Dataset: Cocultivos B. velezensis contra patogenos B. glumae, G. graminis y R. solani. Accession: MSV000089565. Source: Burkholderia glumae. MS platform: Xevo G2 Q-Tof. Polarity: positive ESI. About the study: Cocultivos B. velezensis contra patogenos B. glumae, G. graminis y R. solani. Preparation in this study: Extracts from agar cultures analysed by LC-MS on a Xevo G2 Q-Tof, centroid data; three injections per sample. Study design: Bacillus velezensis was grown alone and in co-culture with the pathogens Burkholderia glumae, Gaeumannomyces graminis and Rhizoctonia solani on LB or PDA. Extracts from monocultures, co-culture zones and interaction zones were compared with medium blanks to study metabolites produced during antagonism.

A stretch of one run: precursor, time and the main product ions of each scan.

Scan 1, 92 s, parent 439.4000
strong (>30%): 140.1105
medium (5-30%): 120.0905 124.1024 141.1171 157.1382 158.1196 166.0821 322.3166 323.3267 352.3271
weak (<5%): 167.0662 330.2133

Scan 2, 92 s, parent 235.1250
strong (>30%): 93.0492 110.0742
medium (5-30%): 82.0551 83.0629 111.0768 120.9573 121.0810 141.0703 149.0275 149.0719 149.1174
weak (<5%): 97.9630 121.0536 145.0832

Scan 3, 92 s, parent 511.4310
strong (>30%): 170.1603 198.1545
medium (5-30%): 88.1164 100.0823 100.1160 111.0443 171.1630 182.1615 209.1723 210.1534 227.1188 273.1404 297.2663
weak (<5%): 110.0669

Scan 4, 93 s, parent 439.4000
strong (>30%): 100.0798 140.1113
medium (5-30%): 70.0686 72.0849 82.0687 88.0801 96.0826 97.0892 101.0848 122.1016 141.1146 158.1201 322.3183 352.3252

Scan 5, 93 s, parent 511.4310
strong (>30%): 170.1585 182.1590 198.1544 210.1577
medium (5-30%): 88.1152 100.1146 111.0480 182.1225 188.0491 209.1685 211.1568 227.1232 273.1419 315.2930

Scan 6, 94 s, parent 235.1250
strong (>30%): 110.0751
medium (5-30%): 70.0687 81.0499 82.0553 83.0632 93.0482 121.0340 121.0768 149.1121
weak (<5%): 78.9683 84.0499 107.0022 135.0946 162.1081

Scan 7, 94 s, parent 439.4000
strong (>30%): 100.0797 140.1114
medium (5-30%): 70.0685 72.0847 82.0657 88.0796 95.0891 97.0919 98.0970 141.1132 158.1237 322.3181 323.3178 352.3363

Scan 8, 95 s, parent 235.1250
strong (>30%): 110.0752
medium (5-30%): 70.0709 82.0552 83.0637 93.0484 94.0537 111.0786 132.9083 162.1048

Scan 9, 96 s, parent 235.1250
strong (>30%): 110.0751
medium (5-30%): 74.9436 81.0484 82.0570 83.0652 93.0486 111.0763 121.0829 135.0941 162.1064
weak (<5%): 70.0692 94.0673 126.0543 235.1274

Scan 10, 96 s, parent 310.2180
strong (>30%): 138.0696 209.8783 227.8898
medium (5-30%): 139.0762 156.0794 210.8839 211.8749 228.8886

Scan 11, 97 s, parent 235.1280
strong (>30%): 110.0745
medium (5-30%): 70.0698 81.0473 82.0493 82.0575 83.0632 93.0486 107.0505 111.0754 150.9190
weak (<5%): 138.0691 149.1122 150.0764 162.1069

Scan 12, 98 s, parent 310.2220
strong (>30%): 81.0483 138.0704 209.8789
medium (5-30%): 95.0635 135.0969 139.0722 167.0650 210.8832 211.8776 227.8896 250.9023
weak (<5%): 185.0735

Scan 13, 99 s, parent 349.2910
strong (>30%): 95.0637 113.0744
medium (5-30%): 96.0674 114.0793
weak (<5%): 81.0748

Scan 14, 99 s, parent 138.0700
strong (>30%): 80.9770 98.9872
medium (5-30%): 60.0157 91.0570 92.0602 94.0471 97.0090 115.0587 118.0627

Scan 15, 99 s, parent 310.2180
strong (>30%): 81.0476 138.0715 209.8788 227.8904
medium (5-30%): 135.0976 167.0638 210.8789 211.8767 228.8978 229.8896 250.9083
weak (<5%): 150.0933 245.9045

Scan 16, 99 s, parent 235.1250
strong (>30%): 83.0629 93.0484 110.0746
medium (5-30%): 70.0717 81.0495 82.0569 103.0583 111.0773 120.0564 121.0439 135.0878 161.0841 209.0767
weak (<5%): 96.0746

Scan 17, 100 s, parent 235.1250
strong (>30%): 93.0463 110.0748
medium (5-30%): 81.0477 83.0649 105.0717 107.0593 111.0702 145.0789 154.0789 162.1073 164.0973
weak (<5%): 82.0495 84.0450 192.0740

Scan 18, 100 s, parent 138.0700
strong (>30%): 80.9792
medium (5-30%): 82.0555 90.9578 91.0456 91.0603 92.0626 98.9878
weak (<5%): 93.0616 94.0322 97.0467 100.0791 113.0401 118.0636 124.0991

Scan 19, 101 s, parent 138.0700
strong (>30%): 80.9772 98.9879
medium (5-30%): 62.9648 65.0446 81.9326 85.0095 92.0583 96.0721 96.0852 97.0182 112.1159

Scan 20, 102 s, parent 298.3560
strong (>30%): 158.1956 298.3538
medium (5-30%): 71.0881 156.1787 186.2268
weak (<5%): 103.0581 117.0598 144.0864 146.0874 160.0258 171.1012 187.2393 190.0371 229.0904

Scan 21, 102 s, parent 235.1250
strong (>30%): 105.0736 110.0751
medium (5-30%): 70.0678 79.0568 81.0501 83.0657 93.0470 103.0568 106.0786 121.0429 122.9756 133.9163
weak (<5%): 125.0721 135.1005

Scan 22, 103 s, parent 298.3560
strong (>30%): 158.1950 186.2269 298.3537
medium (5-30%): 159.1971 187.2304
weak (<5%): 157.1762 184.2148

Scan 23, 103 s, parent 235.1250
strong (>30%): 105.0736 110.0739
medium (5-30%): 79.0569 82.0550 83.0634 91.0575 93.0484 103.0584 106.0774 162.1105
weak (<5%): 98.0627 106.1113 120.0539 122.0869

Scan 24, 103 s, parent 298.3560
strong (>30%): 186.2253 298.3524
medium (5-30%): 158.1942
weak (<5%): 156.1791 159.1947 184.2117 187.2299

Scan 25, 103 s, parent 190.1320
strong (>30%): 89.0418 116.0540 144.0496
medium (5-30%): 78.0023 78.9890 90.0381 103.0630 105.0732 117.0599 128.0579 130.0617 132.0514 162.0521
weak (<5%): 71.0647

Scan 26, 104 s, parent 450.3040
strong (>30%): 138.0720
medium (5-30%): 81.0474 95.0625 110.0684 240.1637 248.1254
weak (<5%): 120.0495 136.0818 194.1201 274.7178

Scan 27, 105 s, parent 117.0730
strong (>30%): 91.0580 115.0574
medium (5-30%): 65.0416 117.0696
weak (<5%): 89.0418 92.0606

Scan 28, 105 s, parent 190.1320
strong (>30%): 89.0418 116.0535 144.0495
medium (5-30%): 78.0008 79.0553 103.0580 105.0726 107.0547 108.0063 117.0552 145.0543 162.0613 163.0907 165.9817

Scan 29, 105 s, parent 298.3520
strong (>30%): 158.1953 186.2274 298.3531
weak (<5%): 98.0627 110.1050 115.0543 117.0727 156.1798 167.0654 184.2104 187.2373 286.0537

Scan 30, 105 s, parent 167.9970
strong (>30%): 109.0141 127.0605 135.0178 136.0212
medium (5-30%): 75.0266 77.0430 92.0500 96.9626 108.0004 110.0199 124.0256 128.0650 166.0686 168.0003

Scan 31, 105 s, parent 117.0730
strong (>30%): 91.0573 115.0579
medium (5-30%): 89.0422
weak (<5%): 65.0409 117.0764

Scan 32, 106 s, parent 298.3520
strong (>30%): 186.2260 298.3521
medium (5-30%): 158.1944 168.0609
weak (<5%): 115.0585 144.0490 159.2032 170.9943 184.2112 206.9832 266.0243

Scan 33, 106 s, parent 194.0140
strong (>30%): 107.0524 108.0070 121.0325 123.0145 165.9827 194.0132
medium (5-30%): 72.9381 78.9884 91.0571 110.0184 117.0596 122.0118 136.0239 138.9705

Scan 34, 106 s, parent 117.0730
strong (>30%): 91.0569 115.0577
medium (5-30%): 89.0412 117.0746
weak (<5%): 92.0607

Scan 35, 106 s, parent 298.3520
strong (>30%): 158.1946 186.2281 298.3535
medium (5-30%): 91.0559 107.0553 115.0592 117.0704 156.0869 167.9158 170.9902 184.2149 187.2264 265.0078
weak (<5%): 130.9465

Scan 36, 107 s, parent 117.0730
strong (>30%): 91.0578 115.0583
medium (5-30%): 65.0424 89.0422 92.0589 117.0737

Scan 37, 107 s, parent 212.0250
strong (>30%): 135.0180 136.0249 165.9837 167.9981
medium (5-30%): 81.0525 92.0523 108.0061 109.0152 122.0091 124.0261 166.9858 169.9956
weak (<5%): 138.0212

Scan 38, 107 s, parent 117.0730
strong (>30%): 91.0572 115.0578
medium (5-30%): 89.0436 92.0617

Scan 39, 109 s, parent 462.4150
strong (>30%): 462.4135
medium (5-30%): 111.0950 350.0626 352.3225
weak (<5%): 135.1221 137.1138 163.1284 189.1033 224.1809 237.0705 264.8983 269.1129 353.3301 434.4041

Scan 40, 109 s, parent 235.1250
strong (>30%): 110.0749
medium (5-30%): 70.0669 77.0383 81.0481 82.0566 83.0646 93.0474 121.0419 126.0515 132.9091 135.0930 162.1081 205.0851
weak (<5%): 168.0763

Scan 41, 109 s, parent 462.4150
strong (>30%): 111.0950 462.4135
medium (5-30%): 88.0793 112.1001 137.1149 334.3185 352.3272
weak (<5%): 256.2603

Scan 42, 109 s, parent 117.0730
strong (>30%): 91.0583 115.0571
medium (5-30%): 65.0442 77.0407 90.0481 92.0641
weak (<5%): 78.0035

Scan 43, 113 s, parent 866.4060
strong (>30%): 149.0273 193.0549 577.1460 621.1741 622.1729
medium (5-30%): 150.0336 210.1311 237.0792 546.1539 578.1461 579.1561
weak (<5%): 360.8083 411.1338

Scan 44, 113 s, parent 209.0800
strong (>30%): 78.9897 115.0603 117.0590 135.0126 142.0582 143.0647 154.0697 156.0791 168.0704 183.0975 194.0762
medium (5-30%): 116.0571 128.0637 141.0589

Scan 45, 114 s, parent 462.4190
strong (>30%): 111.0960 139.1270 462.4159
medium (5-30%): 88.0779 110.0766 256.2708 326.3142 331.9240 352.3228
weak (<5%): 95.0955 109.1067 124.0754 258.8990 324.3131

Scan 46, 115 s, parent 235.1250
strong (>30%): 83.0625 93.0476 110.0756
medium (5-30%): 70.0692 81.0495 82.0518 91.0586 105.0726 111.0771 121.0795 133.0756 135.0957 154.0780 160.0933

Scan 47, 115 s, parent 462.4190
strong (>30%): 139.1271
medium (5-30%): 111.0946 124.1035 140.1302 462.4129
weak (<5%): 122.0995 324.2995 327.3120

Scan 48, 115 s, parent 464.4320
strong (>30%): 139.1269 464.4272
medium (5-30%): 140.1296 326.3121
weak (<5%): 122.1056 327.3191

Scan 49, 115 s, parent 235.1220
strong (>30%): 110.0742
medium (5-30%): 70.0670 81.0474 82.0589 83.0640 91.0594 93.0468 94.0704 95.0604 121.0436 134.0956 135.0936 148.1161 235.1232

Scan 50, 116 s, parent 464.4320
strong (>30%): 139.1267 464.4287
medium (5-30%): 140.1307 326.3100

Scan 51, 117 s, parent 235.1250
strong (>30%): 83.0637 110.0755
medium (5-30%): 70.0698 81.0466 82.0597 93.0493 94.0316 98.0605 113.9473 121.0853 137.0737 174.0617 217.1109 220.0834

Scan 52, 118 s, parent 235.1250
strong (>30%): 93.0484 110.0735
medium (5-30%): 70.0659 81.0505 82.0554 83.0677 84.0682 92.0643 98.0628 103.0536 108.0824 120.0603 164.0982 221.0878

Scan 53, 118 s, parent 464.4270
strong (>30%): 139.1266 464.4291
medium (5-30%): 95.0926 121.0724 137.1096 138.1160 149.0992 207.1580 235.1470 310.3207 326.3422 376.2993 446.4157 447.4424

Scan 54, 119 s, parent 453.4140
strong (>30%): 82.0701 88.0785 100.0803 140.1113 336.3347
medium (5-30%): 65.0404 70.0683 72.0834 97.0924 109.1057 141.1106 158.1203 205.1166 366.3557

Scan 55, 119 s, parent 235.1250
strong (>30%): 82.0540 83.0641 110.0757
medium (5-30%): 81.0502 93.0469 98.0637 120.0519 121.0719 130.0741 135.0914 150.0843 154.0770 172.0617 181.0958

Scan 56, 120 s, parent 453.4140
strong (>30%): 100.0801 140.1110
medium (5-30%): 70.0693 72.0830 83.0882 88.0776 97.0928 122.0978 131.0840 135.1232 158.1247 336.3284 366.3436 407.2249

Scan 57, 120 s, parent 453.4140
strong (>30%): 100.0757 140.1121
medium (5-30%): 70.0677 81.0750 82.0672 97.0938 101.0845 110.1234 158.1225 172.1187 183.1153 204.0897 336.3077 336.3382

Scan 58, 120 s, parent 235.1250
strong (>30%): 110.0757
medium (5-30%): 70.0603 81.0497 82.0565 83.0657 84.0697 93.0471 94.0728 121.0449 130.0704 147.1082 150.0706 162.1087
weak (<5%): 150.9625

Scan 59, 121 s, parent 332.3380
strong (>30%): 240.2732
medium (5-30%): 241.2758 332.3363

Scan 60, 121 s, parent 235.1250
strong (>30%): 110.0745
medium (5-30%): 70.0671 81.0450 93.0489 105.0723 109.0725 111.0782 121.0410 130.0725 131.0642 150.9099 154.0770 163.1185 207.0974
